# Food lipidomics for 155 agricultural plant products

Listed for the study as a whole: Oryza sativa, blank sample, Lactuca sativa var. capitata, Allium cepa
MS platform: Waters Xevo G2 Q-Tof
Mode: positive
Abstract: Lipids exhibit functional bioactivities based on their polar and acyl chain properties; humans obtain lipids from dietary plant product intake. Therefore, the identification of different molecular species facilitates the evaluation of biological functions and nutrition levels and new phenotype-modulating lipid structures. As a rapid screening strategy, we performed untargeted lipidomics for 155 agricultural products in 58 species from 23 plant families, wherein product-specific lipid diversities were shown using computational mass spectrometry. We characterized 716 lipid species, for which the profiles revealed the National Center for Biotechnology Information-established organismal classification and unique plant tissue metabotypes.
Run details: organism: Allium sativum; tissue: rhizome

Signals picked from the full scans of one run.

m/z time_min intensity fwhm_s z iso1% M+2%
183.1512 10.23 5.8e2 9 - - -
129.1044 10.23 4.0e2 8 - - -
908.8703 10.23 3.2e2 4 - - -
714.5077 10.23 3.2e2 3 - - -
975.9070 10.23 5.9e2 3 - - -
950.8361 10.23 3.9e2 2 - - -
977.9113 10.24 4.9e2 3 1 46 -
111.0914 10.24 4.1e2 2 - - -
1011.9347 10.24 3.1e2 2 - - -
946.8666 10.25 8.7e2 2 - - -
992.8583 10.25 4.5e2 1 - - -
976.9344 10.25 3.8e2 2 - - -
155.1227 10.25 3.3e2 3 - - -
950.8932 10.25 3.3e2 2 - - -
158.1550 10.25 3.0e2 2 - - -
690.5024 10.25 3.4e2 3 - - -
952.8368 10.26 2.7e2 1 - - -
961.8832 10.26 2.8e2 2 - - -
114.0941 10.27 2.9e2 1 - - -
1000.9485 10.27 2.4e2 2 - - -
427.3743 10.27 4.3e2 3 - - -
1052.9624 10.27 3.9e2 1 - - -
207.1581 10.27 3.7e2 2 - - -
183.1474 10.27 3.6e2 3 - - -
1011.8993 10.27 3.8e2 2 - - -
975.8893 10.27 3.6e2 2 - - -
962.9039 10.27 2.8e2 2 - - -
155.1191 10.27 2.6e2 2 - - -
188.9609 10.28 9.2e2 10 - - -
1010.9123 10.28 6.6e2 4 - - -
946.8905 10.28 3.4e2 1 - - -
714.5173 10.28 2.3e2 2 - - -
999.9085 10.28 4.9e2 1 - - -
167.0361 10.28 3.8e2 3 - - -
1053.9621 10.28 3.7e2 2 - - -
301.2122 10.28 3.5e2 2 - - -
139.1273 10.28 2.5e2 2 - - -
934.8604 10.29 6.5e2 2 - - -
1025.9339 10.29 4.1e2 7 - - -
975.9208 10.29 3.6e2 1 - - -
391.2914 10.30 8.8e2 2 - - -
139.1236 10.30 5.0e2 6 - - -
1039.9297 10.30 2.8e2 2 - - -
190.9613 10.31 6.5e2 2 - - -
973.8868 10.31 3.3e2 1 - - -
1040.9491 10.31 6.8e2 2 - - -
1010.9259 10.31 3.5e2 2 - - -
1024.9270 10.32 4.8e2 3 - - -
125.1066 10.32 2.8e2 4 - - -
950.8216 10.32 2.3e2 2 1 76 -
171.1501 10.33 4.8e2 3 - - -
1025.9122 10.33 3.0e2 2 - - -
962.9179 10.33 2.8e2 2 - - -
1039.9459 10.33 8.9e2 4 - - -
1000.9213 10.33 8.5e2 2 - - -
170.1260 10.33 6.9e2 1 - - -
167.0378 10.33 4.0e2 1 - - -
1027.9310 10.33 3.3e2 2 - - -
1012.9167 10.33 3.0e2 2 - - -
1026.9301 10.33 2.7e2 3 - - -
147.9333 10.33 8.1e2 4 - - -
934.8940 10.34 7.5e2 4 - - -
1039.9272 10.34 6.1e2 4 - - -
128.1119 10.34 3.7e2 4 - - -
1040.9645 10.35 6.4e2 3 - - -
190.9583 10.35 6.4e2 4 - - -
427.3837 10.35 5.2e2 4 1 40 -
935.8821 10.35 4.9e2 3 - - -
156.1388 10.35 4.3e2 2 - - -
137.1081 10.35 2.3e2 3 - - -
114.0943 10.35 2.3e2 2 - - -
392.2893 10.35 5.5e2 6 - - -
158.1569 10.36 2.4e2 4 - - -
1041.9673 10.37 6.8e2 3 - - -
129.1049 10.37 4.4e2 3 - - -
207.1612 10.37 2.5e2 4 - - -
129.0971 10.38 2.4e2 3 - - -
111.0913 10.38 3.4e2 2 - - -
155.1185 10.38 4.0e2 2 - - -
1076.9636 10.38 2.4e2 3 - - -
1041.9521 10.39 5.1e2 2 - - -
1013.9305 10.39 2.8e2 2 - - -
714.4806 10.39 2.6e2 3 - - -
190.9623 10.40 8.6e2 3 - - -
149.0292 10.40 5.7e2 2 - - -
966.8638 10.40 3.2e2 3 - - -
149.9315 10.40 8.0e2 4 - - -
1028.9734 10.40 2.4e2 2 - - -
922.8578 10.41 4.0e2 2 - - -
338.3426 10.41 2.6e2 4 - - -
948.9030 10.41 2.5e2 1 - - -
1000.9352 10.41 2.6e2 6 - - -
1116.9941 10.41 2.4e2 2 - - -
151.1236 10.42 6.3e2 5 - - -
886.8140 10.42 4.5e2 2 - - -
1031.9552 10.42 3.6e2 2 - - -
199.1715 10.42 3.1e2 3 - - -
1012.9001 10.42 2.4e2 3 - - -
183.1495 10.42 5.5e2 7 - - -
1076.9770 10.42 4.3e2 2 1 55 -
987.8799 10.42 4.1e2 3 - - -
125.1077 10.42 3.9e2 3 - - -
1012.9367 10.42 2.6e2 6 - - -
963.8992 10.42 8.8e2 2 - - -
107.0701 10.42 4.4e2 2 - - -
1015.9352 10.42 3.1e2 2 - - -
965.8565 10.43 4.8e2 5 - - -
999.8714 10.43 3.5e2 1 - - -
279.1570 10.43 3.0e2 6 - - -
714.5090 10.43 2.6e2 2 - - -
760.5953 10.43 2.6e2 1 - - -
1027.9267 10.44 6.8e2 4 - - -
392.2955 10.44 3.9e2 2 - - -
1003.9297 10.44 7.0e2 2 - - -
207.1632 10.44 2.9e2 3 - - -
1013.9078 10.44 2.5e2 2 - - -
167.0366 10.45 4.8e2 2 - - -
427.3778 10.45 4.5e2 2 - - -
782.5590 10.45 2.8e2 2 - - -
128.1081 10.45 6.3e2 2 - - -
114.0921 10.45 3.1e2 2 - - -
158.1523 10.45 3.0e2 2 - - -
1013.9318 10.45 3.4e2 2 - - -
171.1519 10.46 5.0e2 2 - - -
142.1237 10.46 4.8e2 2 - - -
183.1535 10.46 3.5e2 2 - - -
199.1766 10.46 3.3e2 3 - - -
139.1195 10.46 2.8e2 1 - - -
149.0226 10.46 8.7e2 7 - - -
690.5142 10.47 2.5e2 2 - - -
183.1463 10.48 6.1e2 3 - - -
147.9307 10.48 8.6e2 5 - - -
155.1109 10.48 2.6e2 2 - - -
338.3384 10.49 3.9e2 2 - - -
129.1042 10.49 3.5e2 3 - - -
1001.9288 10.49 6.5e2 1 - - -
1050.9478 10.49 3.0e2 1 - - -
922.8757 10.49 2.4e2 3 - - -
392.2882 10.50 4.1e2 5 - - -
1014.9231 10.50 3.9e2 2 - - -
171.1523 10.50 6.1e2 1 - - -
169.1284 10.50 4.5e2 2 - - -
948.8959 10.51 8.2e2 3 1 77 -
1028.9673 10.51 3.3e2 3 - - -
948.9167 10.51 6.8e2 3 - - -
990.9480 10.51 2.3e2 4 - - -
936.8944 10.51 3.1e2 3 - - -
199.1713 10.51 3.0e2 1 - - -
171.1439 10.52 7.0e2 2 - - -
139.1237 10.52 4.5e2 4 - - -
151.1268 10.52 4.3e2 2 - - -
137.1084 10.52 2.7e2 3 - - -
1027.9639 10.53 8.7e2 2 - - -
301.2175 10.53 5.0e2 5 - - -
183.1508 10.53 4.1e2 4 - - -
165.1405 10.54 2.5e2 4 - - -
990.9248 10.54 3.2e2 3 - - -
125.1064 10.54 2.6e2 1 - - -
199.1665 10.54 2.6e2 1 - - -
129.1060 10.55 4.1e2 2 - - -
758.5717 10.55 2.7e2 1 - - -
1012.9241 10.55 7.2e2 1 - - -
183.1479 10.55 7.4e2 3 - - -
169.1301 10.55 6.1e2 3 - - -
142.1258 10.55 2.6e2 2 - - -
950.8941 10.55 2.5e2 4 - - -
167.0352 10.56 5.2e2 6 - - -
114.0960 10.56 2.8e2 2 - - -
427.3718 10.57 4.0e2 3 1 33 -
447.3502 10.57 2.4e2 2 - - -
1038.9384 10.57 5.9e2 2 - - -
824.7821 10.57 3.0e2 2 - - -
1053.9521 10.58 4.7e2 4 - - -
151.1232 10.58 4.8e2 6 - - -
427.3791 10.58 3.5e2 2 - - -
128.1086 10.58 5.6e2 3 - - -
155.1159 10.58 3.2e2 3 - - -
1000.9405 10.59 4.5e2 1 - - -
142.1224 10.59 2.6e2 2 - - -
1053.9815 10.59 4.2e2 3 - - -
1040.9727 10.59 2.6e2 2 - - -
185.1173 10.60 3.7e2 2 - - -
872.7754 10.60 2.4e2 3 - - -
111.0941 10.60 4.9e2 2 - - -
199.1728 10.61 4.3e2 3 - - -
1016.9640 10.61 2.4e2 2 - - -
125.1084 10.61 3.0e2 3 - - -
158.1553 10.61 2.7e2 3 - - -
156.1363 10.61 2.5e2 2 - - -
759.5622 10.61 2.3e2 3 - - -
427.3712 10.62 4.8e2 2 - - -
1015.9290 10.62 3.9e2 3 - - -
129.1010 10.62 3.0e2 2 - - -
251.1288 10.62 2.8e2 2 - - -
139.1247 10.62 3.9e2 4 - - -
1054.9704 10.62 3.7e2 3 - - -
156.1408 10.63 3.2e2 2 - - -
190.9592 10.63 8.3e2 8 - - -
279.1597 10.63 4.0e2 2 - - -
975.9242 10.64 8.9e2 2 - - -
279.1552 10.64 4.4e2 3 - - -
1013.9018 10.64 6.9e2 3 - - -
114.0935 10.64 4.1e2 4 - - -
1001.9300 10.64 4.0e2 3 - - -
149.9335 10.65 7.2e2 3 - - -
714.5004 10.65 3.0e2 2 - - -
188.9609 10.66 7.8e2 4 - - -
427.3784 10.66 5.1e2 4 - - -
1013.9219 10.66 4.0e2 2 - - -
1017.9632 10.66 2.4e2 4 - - -
338.3423 10.66 3.8e2 5 - - -
1001.9543 10.66 2.7e2 3 - - -
167.0360 10.67 4.4e2 4 - - -
1026.9238 10.67 3.8e2 2 - - -
1002.9391 10.67 3.4e2 7 - - -
975.9019 10.67 9.0e2 2 - - -
142.1243 10.67 2.3e2 1 - - -
936.8814 10.68 2.7e2 3 1 53 -
1000.9359 10.68 8.7e2 4 - - -
251.1801 10.68 4.7e2 2 - - -
974.9288 10.68 8.0e2 2 - - -
219.1746 10.68 4.0e2 1 - - -
137.1088 10.68 2.4e2 2 - - -
1000.9199 10.69 8.1e2 4 1 67 -
248.1618 10.69 6.6e2 3 - - -
936.8988 10.69 4.7e2 2 1 30 -
114.0928 10.69 2.7e2 7 - - -
195.1233 10.69 2.8e2 2 - - -
129.1051 10.70 4.9e2 2 - - -
207.1603 10.70 3.1e2 3 - - -
171.1359 10.70 4.4e2 2 - - -
125.1066 10.70 4.3e2 5 - - -
975.9328 10.71 6.5e2 3 - - -
392.2904 10.71 4.1e2 3 - - -
1128.0638 10.71 3.6e2 4 - - -
782.5651 10.71 2.5e2 2 - - -
301.2168 10.71 7.6e2 4 - - -
392.2734 10.71 3.0e2 2 - - -
251.1857 10.71 3.0e2 3 - - -
427.3783 10.72 4.3e2 4 - - -
209.0788 10.72 2.6e2 3 - - -
128.1070 10.72 4.1e2 2 - - -
302.2109 10.72 2.4e2 2 - - -
1129.0851 10.73 2.3e2 2 - - -
128.1094 10.74 5.2e2 3 - - -
690.5046 10.74 3.7e2 2 - - -
129.1093 10.74 2.5e2 2 - - -
171.1363 10.74 2.3e2 3 - - -
1127.0722 10.74 6.2e2 4 - - -
199.1694 10.74 2.4e2 2 - - -
156.1408 10.75 3.7e2 2 - - -
149.0224 10.75 6.0e2 5 - - -
139.1220 10.75 4.5e2 7 - - -
1053.9851 10.76 2.6e2 2 - - -
978.8625 10.76 3.2e2 4 - - -
199.1759 10.76 3.2e2 4 - - -
427.3691 10.77 3.8e2 2 - - -
963.8979 10.77 4.5e2 3 - - -
279.1599 10.77 3.4e2 4 - - -
206.1543 10.77 2.8e2 2 - - -
964.9275 10.77 2.7e2 2 - - -
962.9154 10.78 6.2e2 3 - - -
137.1103 10.78 3.5e2 3 - - -
155.1148 10.78 2.3e2 3 - - -
1052.9475 10.78 3.8e2 2 - - -
158.1548 10.78 2.8e2 4 - - -
392.2958 10.79 3.4e2 2 - - -
165.1382 10.79 2.3e2 2 - - -
171.1493 10.79 4.0e2 3 - - -
151.1236 10.80 5.2e2 4 - - -
1053.9498 10.80 4.1e2 5 1 77 -
156.1373 10.80 2.7e2 3 - - -
125.1083 10.80 3.6e2 2 - - -
371.3178 10.82 4.0e2 1 - - -
170.1245 10.82 8.5e2 3 - - -
279.1633 10.82 3.6e2 2 - - -
188.9588 10.82 9.3e2 6 - - -
183.1507 10.82 5.4e2 9 - - -
199.1691 10.82 3.3e2 4 - - -
989.9240 10.82 2.6e2 3 - - -
1053.9849 10.83 3.7e2 2 - - -
207.1550 10.83 6.4e2 2 - - -
190.9568 10.83 6.2e2 4 - - -
167.0349 10.83 4.2e2 3 - - -
129.1036 10.83 3.7e2 4 - - -
195.1223 10.83 2.3e2 2 - - -
279.1557 10.84 6.1e2 1 - - -
1052.9632 10.84 3.9e2 3 - - -
758.5693 10.84 2.6e2 3 - - -
450.3604 10.85 3.5e2 2 - - -
963.9041 10.85 2.7e2 1 - - -
158.1548 10.86 2.7e2 3 - - -
128.1082 10.88 4.3e2 6 - - -
170.1564 10.88 2.6e2 3 - - -
1030.9634 10.88 2.4e2 2 1 48 -
171.1482 10.89 4.3e2 4 - - -
139.1243 10.89 4.1e2 2 - - -
129.1087 10.89 3.4e2 2 - - -
989.9121 10.89 5.2e2 2 - - -
392.2863 10.89 4.4e2 6 - - -
165.1384 10.89 4.2e2 3 - - -
989.9297 10.89 4.2e2 4 - - -
338.3432 10.89 2.3e2 2 - - -
129.1032 10.89 6.5e2 2 - - -
1015.9596 10.90 3.7e2 3 - - -
809.7338 10.90 2.3e2 2 - - -
427.3782 10.90 4.9e2 5 - - -
188.9599 10.91 8.7e2 18 - - -
427.3731 10.91 6.7e2 2 - - -
155.1200 10.91 5.6e2 1 - - -
167.0323 10.91 4.9e2 2 - - -
137.1095 10.91 2.6e2 1 - - -
450.3490 10.91 2.3e2 1 - - -
694.7544 10.92 3.9e2 2 - - -
219.1816 10.92 2.9e2 2 - - -
1015.9836 10.92 2.4e2 1 - - -
988.9151 10.92 6.7e2 3 - - -
151.1245 10.92 4.1e2 3 - - -
691.5068 10.92 2.3e2 2 - - -
169.1332 10.93 8.0e2 2 - - -
156.1412 10.93 3.5e2 2 - - -
149.0235 10.94 5.9e2 4 - - -
1014.9511 10.94 5.6e2 5 - - -
191.0667 10.94 3.7e2 1 - - -
111.0912 10.94 2.5e2 3 - - -
1030.9641 10.94 2.3e2 2 - - -
714.5121 10.94 3.9e2 2 - - -
151.1202 10.94 2.9e2 3 - - -
1015.9384 10.95 3.5e2 2 - - -
151.1252 10.96 3.6e2 2 - - -
695.7450 10.96 3.4e2 1 - - -
301.2184 10.97 4.9e2 3 - - -
195.1312 10.97 3.2e2 2 - - -
171.1574 10.97 2.4e2 2 - - -
450.3616 10.98 2.4e2 2 - - -
139.1203 10.99 6.4e2 2 - - -
207.1605 10.99 4.0e2 3 - - -
217.1099 10.99 2.6e2 2 - - -
149.0252 11.00 5.8e2 5 - - -
171.1501 11.00 5.3e2 3 - - -
169.1386 11.01 7.2e2 3 - - -
167.0349 11.01 3.5e2 3 - - -
156.1428 11.01 2.9e2 1 - - -
427.3791 11.01 4.1e2 2 - - -
265.1429 11.02 2.4e2 3 - - -
227.1684 11.02 2.4e2 2 - - -
758.5597 11.02 2.9e2 2 - - -
391.2968 11.02 4.7e2 2 - - -
183.1522 11.02 4.5e2 3 - - -
155.1169 11.03 4.3e2 4 - - -
114.0942 11.03 3.0e2 2 - - -
142.1212 11.03 2.7e2 3 - - -
1066.9631 11.04 2.6e2 1 - - -
113.0252 11.04 2.6e2 1 - - -
151.1238 11.05 4.8e2 2 - - -
156.1383 11.05 4.3e2 2 - - -
158.1535 11.05 3.0e2 2 - - -
338.3477 11.05 4.2e2 2 - - -
1067.9845 11.05 2.5e2 6 - - -
450.3583 11.06 2.6e2 3 - - -
301.2181 11.07 5.7e2 5 - - -
279.1684 11.07 3.9e2 5 - - -
392.2872 11.07 3.7e2 4 - - -
1066.9830 11.07 7.6e2 2 - - -
151.1288 11.07 3.3e2 3 - - -
199.1721 11.07 3.1e2 2 - - -
427.3777 11.08 4.1e2 2 - - -
151.1224 11.08 6.8e2 4 - - -
758.5774 11.08 2.7e2 2 - - -
279.1568 11.08 5.2e2 2 - - -
451.3586 11.08 2.7e2 2 - - -
217.1098 11.08 2.6e2 2 - - -
195.1246 11.09 2.9e2 3 - - -
436.3343 11.09 2.8e2 2 - - -
419.3136 11.10 2.6e2 2 - - -
280.1680 11.10 2.4e2 2 - - -
206.1560 11.10 3.5e2 1 - - -
183.1531 11.12 8.4e2 3 - - -
129.1035 11.12 2.7e2 5 - - -
392.2915 11.12 3.2e2 2 - - -
371.3181 11.12 3.0e2 3 - - -
268.2174 11.12 2.7e2 2 - - -
964.9290 11.13 3.0e2 2 - - -
114.0962 11.13 5.1e2 2 - - -
450.3474 11.13 4.1e2 2 - - -
190.9641 11.14 5.6e2 3 - - -
139.1242 11.14 4.8e2 16 - - -
207.1615 11.14 3.5e2 1 - - -
128.1094 11.14 5.7e2 5 - - -
167.0319 11.14 4.2e2 8 - - -
690.5021 11.14 2.5e2 2 - - -
251.1279 11.14 2.4e2 4 - - -
139.1270 11.15 7.2e2 4 - - -
758.5523 11.15 2.9e2 1 - - -
142.1216 11.15 5.7e2 2 - - -
338.3410 11.16 4.1e2 3 - - -
155.1209 11.16 4.0e2 6 - - -
199.1709 11.16 3.4e2 2 - - -
171.1499 11.17 6.0e2 4 - - -
690.5158 11.17 2.3e2 3 - - -
